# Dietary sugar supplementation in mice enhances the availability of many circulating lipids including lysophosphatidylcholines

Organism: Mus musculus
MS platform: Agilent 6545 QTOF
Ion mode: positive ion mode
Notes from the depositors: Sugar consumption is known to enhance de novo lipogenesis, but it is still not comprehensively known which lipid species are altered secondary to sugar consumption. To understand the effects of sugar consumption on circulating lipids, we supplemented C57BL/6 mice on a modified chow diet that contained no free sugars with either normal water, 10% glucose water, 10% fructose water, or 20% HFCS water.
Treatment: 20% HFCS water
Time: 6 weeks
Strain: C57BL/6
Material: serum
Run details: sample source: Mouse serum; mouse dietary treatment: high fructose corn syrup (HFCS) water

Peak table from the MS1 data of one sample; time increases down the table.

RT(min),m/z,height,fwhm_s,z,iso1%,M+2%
20.59,677.6,7.1e2,11,1,51,-
20.59,687.5,4.6e2,5,-,-,-
20.60,666.6,8.8e2,5,1,36,-
20.60,473.4,7.3e2,4,-,-,-
20.62,672.5,6.6e2,3,-,-,-
20.62,792.6,4.5e2,8,-,-,-
20.62,704.5,4.4e2,43,-,-,-
20.63,579.5,3.8e2,4,-,-,-
20.65,619.5,1.7e3,6,1,49,-
20.65,658.6,6.2e2,4,-,-,-
20.65,899.8,5.4e2,6,1,57,-
20.65,850.7,5.4e2,6,-,-,-
20.65,792.6,5.8e2,4,-,-,-
20.65,794.7,5.6e2,5,1,58,-
20.65,593.5,5.6e2,6,-,-,-
20.65,614.6,5.6e2,5,1,61,-
20.66,902.7,5.3e2,5,-,-,-
20.69,802.6,5.2e2,6,-,-,-
20.70,338.3,4.8e2,101,-,-,-
20.70,716.4,3.6e2,18,-,-,-
20.72,640.6,6.5e2,6,1,58,-
20.74,645.5,1.4e3,5,1,53,-
20.75,752.6,5.8e2,30,-,-,-
20.75,671.6,3.9e2,5,-,-,-
20.76,787.2,4.0e2,3,-,-,-
20.77,785.2,5.8e2,5,1,80,-
20.79,429.4,3.9e2,16,-,-,-
20.80,778.6,3.9e2,13,-,-,-
20.81,686.6,1.2e3,5,1,48,-
20.81,654.6,3.9e2,6,-,-,-
20.82,749.8,2.4e3,5,1,49,17
20.82,1318.2,5.1e2,3,1,81,-
20.83,692.7,5.4e2,5,-,-,-
20.84,284.3,3.5e2,11,-,-,-
20.85,792.7,3.7e2,5,-,-,-
20.86,709.7,1.2e3,6,1,57,-
20.86,604.6,8.8e2,5,-,-,-
20.86,723.7,6.1e2,4,1,55,-
20.86,892.5,4.5e2,125,-,-,-
20.87,622.6,2.0e3,5,1,44,-
20.88,484.4,4.0e2,14,-,-,-
20.89,768.7,5.2e2,10,-,-,-
20.89,605.6,4.6e2,5,-,-,-
20.90,727.6,8.3e2,6,-,-,-
20.90,288.9,4.1e2,19,-,-,-
20.92,698.6,5.0e2,9,-,-,-
20.94,284.3,4.1e2,11,-,-,-
20.95,703.6,7.1e2,11,1,53,-
20.95,663.5,3.5e2,10,-,-,-
20.96,529.5,4.1e2,5,-,-,-
20.97,624.6,4.0e2,11,-,-,-
21.00,576.5,7.8e2,6,1,59,-
21.00,597.5,3.5e2,5,-,-,-
21.02,713.7,4.7e2,6,-,-,-
21.04,626.6,4.2e2,4,-,-,-
21.05,848.7,4.4e2,7,-,-,-
21.06,288.9,3.9e2,25,-,-,-
21.07,728.5,8.4e2,13,-,-,-
21.07,744.5,3.6e2,16,-,-,-
21.08,723.5,5.6e2,11,-,-,-
21.08,778.6,3.7e2,11,-,-,-
21.09,672.6,1.1e3,2,-,-,-
21.09,727.5,1.8e3,12,-,-,-
21.10,705.5,1.9e3,13,1,50,-
21.10,722.5,1.1e3,11,-,-,-
21.12,794.6,2.1e3,12,1,20,-
21.12,672.6,1.5e3,3,1,46,-
21.12,650.6,1.0e3,5,1,60,-
21.12,624.6,5.3e2,11,-,-,-
21.12,737.8,3.5e2,3,-,-,-
21.13,646.6,4.3e2,5,-,-,-
21.14,743.5,3.9e2,10,-,-,-
21.15,216.9,4.1e2,5,-,-,-
21.20,820.6,6.8e2,11,-,-,-
21.20,782.7,4.5e2,4,-,-,-
21.21,429.4,6.7e2,6,-,-,-
21.22,668.7,5.4e2,4,-,-,-
21.22,690.6,5.2e2,6,-,-,-
21.23,727.6,1.9e3,7,1,53,17
21.24,744.6,1.1e3,3,1,55,-
21.24,792.7,5.3e2,7,1,51,-
21.24,749.5,1.6e3,6,-,-,-
21.24,283.3,7.5e2,30,-,-,-
21.25,737.8,5.8e2,6,-,-,-
21.25,704.5,4.2e2,56,-,-,-
21.25,766.6,3.6e2,8,-,-,-
21.26,723.7,1.2e3,3,1,67,-
21.26,618.6,8.8e2,6,1,59,-
21.27,636.6,2.3e3,5,1,42,14
21.27,820.6,1.1e3,4,-,-,-
21.31,703.6,1.4e3,8,-,-,-
21.31,701.5,1.1e3,6,1,56,-
21.31,705.6,5.8e2,4,-,-,-
21.32,766.7,1.9e3,4,1,53,-
21.32,369.4,1.0e3,11,1,31,-
21.33,820.6,1.3e3,4,1,65,-
21.33,719.5,4.0e2,10,-,-,-
21.33,780.7,8.1e2,7,1,57,-
21.33,293.2,6.0e2,5,-,-,-
21.33,698.6,4.1e2,7,-,-,-
21.34,768.7,8.2e2,8,1,60,-
21.34,704.6,8.0e2,8,-,-,-
21.34,650.5,6.7e2,5,-,-,-
21.34,663.5,3.9e2,11,-,-,-
21.35,782.7,4.2e2,6,-,-,-
21.36,283.3,7.8e2,12,-,-,-
21.36,748.5,3.6e2,6,-,-,-
21.40,706.6,4.1e2,3,-,-,-
21.41,908.7,3.9e2,8,-,-,-
21.42,216.9,4.5e2,13,-,-,-
21.43,647.6,1.0e3,5,1,50,-
21.43,529.5,2.5e3,5,1,43,-
21.43,545.5,7.7e2,5,1,48,-
21.43,880.7,3.6e2,4,-,-,-
21.45,641.5,2.5e3,5,1,13,-
21.45,913.7,1.1e3,5,1,51,-
21.45,642.5,9.8e2,5,-,-,-
21.45,657.5,7.7e2,6,-,-,-
21.45,908.8,5.8e2,5,1,68,-
21.45,473.4,5.1e2,4,-,-,-
21.46,820.6,6.4e2,4,-,-,-
21.47,672.5,3.5e2,8,-,-,-
21.48,288.9,4.0e2,7,-,-,-
21.50,861.3,2.7e3,5,1,53,22
21.51,765.6,5.3e2,148,-,-,-
21.53,484.4,4.7e2,40,-,-,-
21.53,820.6,4.1e2,3,-,-,-
21.53,880.8,3.9e2,5,-,-,-
21.53,885.7,5.6e2,10,1,75,-
21.53,638.6,5.0e2,4,-,-,-
21.56,660.6,3.5e2,4,-,-,-
21.59,283.3,8.3e2,11,-,-,-
21.59,716.4,4.0e2,38,-,-,-
21.60,709.6,6.5e2,11,1,61,-
21.60,721.8,3.9e2,6,-,-,-
21.62,632.6,1.3e3,3,1,63,-
21.63,688.6,5.4e2,5,-,-,-
21.63,737.8,2.5e3,6,1,45,15
21.64,751.8,1.3e3,6,1,57,-
21.67,529.5,4.0e2,7,-,-,-
21.68,631.6,7.3e2,6,-,-,-
21.69,792.6,3.7e2,7,-,-,-
21.75,383.3,4.0e2,5,-,-,-
21.76,701.5,5.5e2,6,-,-,-
21.77,766.7,8.1e2,5,1,75,-
21.77,696.6,3.8e2,9,-,-,-
21.77,780.7,3.6e2,5,-,-,-
21.87,686.6,4.6e2,12,-,-,-
21.87,695.6,4.2e2,7,-,-,-
21.88,652.7,4.3e2,6,-,-,-
21.89,674.6,4.7e2,4,-,-,-
21.89,800.7,3.8e2,5,-,-,-
22.01,672.5,4.0e2,5,-,-,-
22.05,288.9,3.7e2,8,-,-,-
22.05,748.5,3.5e2,3,-,-,-
22.06,933.3,2.6e3,5,1,89,-
22.06,671.6,1.0e3,7,-,-,-
22.06,727.5,5.1e2,10,-,-,-
22.08,776.7,8.5e2,9,1,65,-
22.09,369.4,1.7e3,13,1,28,-
22.09,383.3,4.6e2,8,-,-,-
22.10,913.7,4.9e2,8,-,-,-
22.11,733.6,4.6e2,6,-,-,-
22.11,945.7,4.0e2,2,-,-,-
22.12,672.6,3.6e2,2,-,-,-
22.16,798.7,5.1e2,5,1,72,-
22.16,776.7,4.8e2,5,-,-,-
22.18,762.7,1.2e3,5,1,51,-
22.18,716.4,3.5e2,20,-,-,-
22.19,367.3,5.7e2,16,-,-,-
22.19,489.4,4.1e2,5,-,-,-
22.20,724.7,6.5e2,6,1,63,-
22.20,709.6,4.2e2,5,-,-,-
22.20,216.9,3.6e2,6,-,-,-
22.21,766.7,4.0e2,5,-,-,-
22.21,738.7,3.8e2,4,-,-,-
22.21,940.7,5.2e2,10,1,77,-
22.25,945.7,4.0e2,7,-,-,-
22.26,687.6,1.6e3,11,1,48,-
22.26,752.7,4.1e2,9,-,-,-
22.27,659.6,7.3e2,11,1,46,-
22.28,968.8,3.6e2,9,-,-,-
22.29,757.6,1.4e3,5,1,60,-
22.29,774.7,4.8e2,9,-,-,-
22.30,971.7,1.1e3,11,1,61,26
22.30,623.5,4.0e2,2,-,-,-
22.30,748.5,3.7e2,18,-,-,-
22.31,679.6,2.2e3,5,1,55,-
22.31,966.8,1.5e3,11,1,68,-
22.31,822.7,5.9e2,4,1,59,-
22.31,833.6,8.6e2,6,1,66,-
22.31,840.7,8.0e2,6,-,-,-
22.31,788.7,7.5e2,3,-,-,-
22.31,633.6,4.8e2,9,-,-,-
22.31,440.4,4.3e2,9,-,-,-
22.31,854.7,3.5e2,5,-,-,-
22.32,1016.8,5.1e2,5,-,-,-
22.32,896.7,4.1e2,5,-,-,-
22.33,795.6,1.6e3,6,1,62,-
22.33,197.1,6.2e2,5,-,-,-
22.34,839.7,1.2e3,6,-,-,-
22.35,1021.7,4.5e2,4,-,-,-
22.35,853.7,4.5e2,6,-,-,-
22.35,788.7,1.1e3,3,1,61,-
22.35,709.6,1.1e3,6,1,49,30
22.38,800.7,4.3e2,8,-,-,-
22.39,284.3,3.7e2,14,-,-,-
22.40,916.7,5.8e2,9,1,75,-
22.40,216.9,3.5e2,8,-,-,-
22.42,973.7,3.5e2,2,-,-,-
22.43,283.3,8.8e2,50,-,-,-
22.43,921.7,4.7e2,14,1,68,-
22.45,713.6,4.7e2,8,-,-,-
22.46,751.7,1.4e3,2,-,-,-
22.46,623.5,4.1e2,4,-,-,-
22.47,997.7,2.0e3,6,1,75,-
22.47,696.6,4.8e2,3,-,-,-
22.47,757.6,4.7e2,6,-,-,-
22.48,992.8,2.6e3,6,1,77,-
22.49,752.7,8.4e2,6,-,-,-
22.49,1013.7,7.3e2,7,1,64,-
22.49,1062.8,5.6e2,6,1,84,-
22.50,1011.3,4.1e2,4,-,-,-
22.50,980.3,2.7e3,5,1,90,-
22.50,764.7,2.2e3,6,1,60,17
22.50,1007.3,1.4e3,5,1,91,-
22.50,663.6,9.7e2,6,1,42,-
22.50,295.2,5.6e2,7,-,-,-
22.50,277.2,3.9e2,5,-,-,-
22.51,982.3,2.5e3,5,1,51,-
22.51,710.6,4.4e2,6,-,-,-
22.52,685.6,1.6e3,6,1,50,-
22.52,755.6,3.7e2,3,-,-,-
22.53,788.7,5.6e2,2,-,-,-
22.53,820.7,4.1e2,4,-,-,-
22.53,707.6,3.7e2,5,-,-,-
22.55,942.8,2.3e3,8,1,71,-
22.57,964.7,4.1e2,6,-,-,-
22.58,947.7,1.7e3,9,1,73,26
22.58,697.6,6.9e2,5,1,49,-
22.58,1012.8,5.6e2,8,1,87,-
22.59,529.5,1.3e3,5,1,39,-
22.59,893.7,5.7e2,2,-,-,-
22.60,963.7,4.7e2,8,-,-,-
22.62,689.6,5.0e2,10,-,-,-
22.62,867.7,4.1e2,10,-,-,-
22.63,711.6,6.1e2,12,1,57,-
22.64,776.7,6.8e2,7,1,69,-
22.64,790.7,5.2e2,14,-,-,-
22.65,866.7,6.7e2,13,-,-,-
22.65,871.7,5.2e2,13,1,71,-
22.69,897.7,1.1e3,11,1,68,-
22.69,383.3,5.4e2,6,-,-,-
22.70,892.7,1.8e3,12,1,58,-
22.70,962.8,6.4e2,10,-,-,-
22.70,1012.8,4.0e2,4,-,-,-
22.71,1052.9,8.3e2,6,-,-,-
22.71,996.8,4.4e2,2,-,-,-
22.72,1038.9,2.0e3,6,1,80,25
22.72,989.7,1.1e3,6,1,64,-
22.74,963.8,4.9e2,8,-,-,-
22.74,1053.9,5.5e2,6,-,-,-
22.74,976.7,3.9e2,4,-,-,-
22.76,923.7,2.7e3,8,1,66,22
22.76,733.6,6.8e2,4,-,-,-
22.76,939.7,5.2e2,10,1,77,-
22.77,988.8,1.3e3,8,1,87,-
22.77,766.7,1.1e3,2,-,-,-
22.77,1002.8,4.9e2,13,1,73,-
22.77,730.6,4.7e2,11,1,56,-
22.80,767.7,7.8e2,6,-,-,-
22.80,687.6,7.1e2,6,1,50,-
22.81,893.7,8.1e2,3,-,-,-
22.81,847.7,4.9e2,17,-,-,-
22.83,735.6,7.2e2,7,-,-,-
22.83,338.3,5.0e2,135,-,-,-
22.84,996.8,1.4e3,2,-,-,-
22.84,800.7,5.7e2,10,1,52,-
22.84,484.4,5.3e2,144,-,-,-
22.84,892.5,4.5e2,105,-,-,-
22.84,284.3,3.9e2,14,-,-,-
22.84,487.4,3.7e2,22,-,-,-
22.84,283.3,8.8e2,12,-,-,-
22.84,816.7,3.5e2,5,-,-,-
22.85,1038.9,1.2e3,5,-,-,-
22.85,912.8,3.9e2,9,-,-,-
22.85,429.4,3.7e2,5,-,-,-
22.86,843.7,5.0e2,19,-,-,-
22.86,1017.7,4.9e2,5,-,-,-
22.87,1054.3,1.9e3,5,1,100,-
22.87,1082.3,1.1e3,5,1,108,-
22.87,1081.3,1.0e3,5,-,-,-
22.87,1052.9,6.9e2,4,1,63,-
22.87,792.6,3.6e2,9,-,-,-
22.88,1015.7,1.2e3,6,1,81,-
22.88,1078.9,1.1e3,5,1,80,-
22.88,1021.8,9.2e2,5,1,69,-
22.89,1014.9,2.2e3,8,1,80,-
22.89,842.7,8.5e2,14,-,-,-
22.89,1028.9,7.3e2,8,-,-,-
22.89,950.7,2.2e3,10,-,-,-
22.89,966.7,4.2e2,10,-,-,-
22.91,1029.9,5.6e2,9,1,49,-
22.91,793.7,5.2e2,13,-,-,-
22.92,965.7,6.2e2,6,-,-,-
22.92,862.8,5.4e2,13,1,68,-
22.93,906.8,4.4e2,7,1,83,-
22.93,889.8,3.7e2,2,-,-,-
22.94,792.7,1.1e3,9,-,-,-
22.94,869.7,1.7e3,10,-,-,-
22.94,873.7,1.2e3,7,1,82,-
22.94,515.4,4.7e2,32,-,-,-
22.94,952.8,3.8e2,3,1,77,-
22.94,797.7,3.5e2,10,-,-,-
22.95,849.7,5.1e2,2,-,-,-
22.95,440.4,3.5e2,8,-,-,-
22.96,938.8,1.0e3,12,1,70,-
22.97,868.7,2.6e3,12,-,-,-
22.97,888.8,1.3e3,12,1,68,22
22.98,818.7,2.4e3,11,1,63,22
22.98,823.7,1.1e3,8,1,51,-
22.98,902.8,4.4e2,4,-,-,-
22.98,754.7,3.8e2,8,-,-,-
22.98,915.7,6.6e2,6,1,68,-
22.98,711.6,5.7e2,9,-,-,-
22.98,368.3,3.9e2,2,-,-,-
22.99,991.8,9.2e2,2,-,-,-
22.99,706.6,5.9e2,9,-,-,-
23.00,849.7,1.4e3,3,-,-,-
23.00,712.6,4.8e2,4,-,-,-
23.00,980.8,4.2e2,2,-,-,-
23.01,978.8,1.3e3,5,-,-,-
23.01,367.3,8.4e2,6,-,-,-
23.01,745.8,3.9e2,6,-,-,-
23.02,776.7,1.2e3,9,1,64,-
23.02,707.6,3.5e2,8,-,-,-
23.03,845.7,2.5e3,12,1,38,-
23.03,914.8,2.2e3,11,1,62,-
23.03,850.7,9.7e2,10,-,-,-
23.03,500.5,3.5e2,3,-,-,-
23.03,1002.8,3.9e2,5,-,-,-
23.04,997.8,1.7e3,6,1,49,-
23.04,1054.9,1.0e3,5,1,70,-
23.04,792.7,7.4e2,3,-,-,-
23.04,929.8,5.2e2,9,-,-,-
23.05,722.6,1.2e3,2,-,-,-
23.05,283.3,7.1e2,2,-,-,-
23.05,790.7,5.1e2,9,1,66,-
23.06,848.5,5.6e2,182,-,-,-
23.06,820.7,3.7e2,3,-,-,-
23.07,932.8,5.9e2,20,-,-,-
23.08,722.6,1.9e3,4,1,65,-
23.08,762.6,6.8e2,9,1,77,-
23.08,736.7,6.0e2,5,-,-,-
23.08,370.4,5.1e2,19,-,-,-
23.08,902.8,4.2e2,9,-,-,-
23.10,978.9,1.8e3,7,1,73,-
23.12,880.7,1.2e3,5,1,75,-
23.12,954.8,1.2e3,6,-,-,-
23.12,984.7,4.2e2,8,1,77,-
23.12,780.7,3.8e2,8,-,-,-
23.13,941.7,1.6e3,5,1,54,-
23.13,283.3,8.5e2,6,-,-,-
23.13,1022.8,9.7e2,5,1,58,-
23.13,908.8,9.1e2,2,-,-,-
23.13,950.8,8.4e2,9,-,-,-
23.13,929.8,4.8e2,3,-,-,-
23.14,1010.7,6.8e2,6,1,68,-
23.14,1155.3,6.0e2,6,-,-,-
23.15,983.7,4.5e2,7,-,-,-
23.15,962.8,3.9e2,6,-,-,-
23.16,1128.3,1.4e3,5,1,97,-
23.16,1156.3,8.3e2,5,1,92,-
23.16,754.7,7.2e2,6,-,-,-
23.16,908.8,6.0e2,2,-,-,-
23.16,976.8,4.8e2,7,-,-,-
23.17,1031.9,1.7e3,7,-,-,-
23.17,1130.3,1.6e3,5,1,66,-
23.17,968.7,6.4e2,10,-,-,-
23.17,1019.9,4.7e2,4,-,-,-
23.17,806.7,4.0e2,9,-,-,-
23.17,961.8,3.9e2,7,-,-,-
23.17,934.8,3.5e2,5,-,-,-
23.18,752.7,1.3e3,3,-,-,-
23.18,283.3,9.2e2,2,-,-,-
23.19,766.7,5.9e2,4,1,52,-
23.19,755.7,4.0e2,5,-,-,-
23.20,1030.9,2.5e3,7,-,-,-
23.20,996.8,9.2e2,11,-,-,-
23.20,967.7,8.9e2,7,-,-,-
23.20,1032.9,7.7e2,7,-,-,-
23.20,682.6,4.7e2,6,-,-,-
23.20,1036.7,3.6e2,5,-,-,-
23.21,752.7,1.6e3,3,1,60,-
23.21,980.9,9.0e2,6,-,-,-
23.21,832.7,5.9e2,4,1,54,-
23.21,933.8,4.3e2,17,-,-,-
23.22,770.7,5.1e2,7,-,-,-
23.22,700.5,4.9e2,8,-,-,-
23.22,891.7,3.9e2,5,-,-,-
